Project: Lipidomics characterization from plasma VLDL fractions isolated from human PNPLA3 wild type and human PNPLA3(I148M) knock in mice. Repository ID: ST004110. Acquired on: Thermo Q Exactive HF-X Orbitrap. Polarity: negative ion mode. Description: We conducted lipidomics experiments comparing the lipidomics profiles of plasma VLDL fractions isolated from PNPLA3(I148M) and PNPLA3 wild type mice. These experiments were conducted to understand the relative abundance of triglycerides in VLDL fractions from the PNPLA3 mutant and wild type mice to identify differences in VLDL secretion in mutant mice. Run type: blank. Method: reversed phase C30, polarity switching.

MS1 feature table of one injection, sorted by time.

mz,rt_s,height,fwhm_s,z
401.0881,1066,9.7e4,15,-
283.0203,1066,8.6e4,7,-
232.9318,1067,1.5e5,17,-
649.5900,1067,1.4e5,44,-
428.9637,1067,1.3e5,16,-
203.0600,1067,1.2e5,31,-
246.9775,1067,1.1e5,34,-
513.4802,1067,1.1e5,11,-
349.8752,1067,1.0e5,4,-
737.5814,1067,9.8e4,9,-
720.5899,1067,8.3e4,8,-
329.1584,1068,1.2e5,22,-
229.0509,1068,1.1e5,9,-
625.6044,1068,1.1e5,15,-
543.0271,1069,1.3e5,6,-
556.8725,1069,1.1e5,8,-
288.9365,1070,1.1e5,10,-
346.9975,1070,9.4e4,40,-
552.9428,1071,1.3e5,20,-
840.9469,1071,9.2e4,18,-
287.0694,1071,9.0e4,19,-
317.0968,1072,1.4e5,17,-
593.4578,1072,1.0e5,22,-
440.4195,1074,1.2e5,34,-
278.1110,1074,1.1e5,7,-
1933.9264,1075,1.5e5,32,-
231.1102,1075,1.2e5,47,-
301.1152,1075,1.2e5,36,-
669.6291,1075,1.1e5,13,-
204.9402,1075,1.1e5,63,-
457.1670,1075,1.0e5,25,-
681.6398,1075,9.9e4,7,-
498.4432,1076,1.7e5,138,-
663.5870,1076,1.3e5,30,-
677.6219,1076,1.2e5,6,-
521.9143,1076,1.0e5,5,-
714.6244,1076,9.1e4,10,-
582.9108,1076,9.0e4,4,-
456.8978,1076,8.8e4,6,-
294.1794,1076,8.5e4,9,-
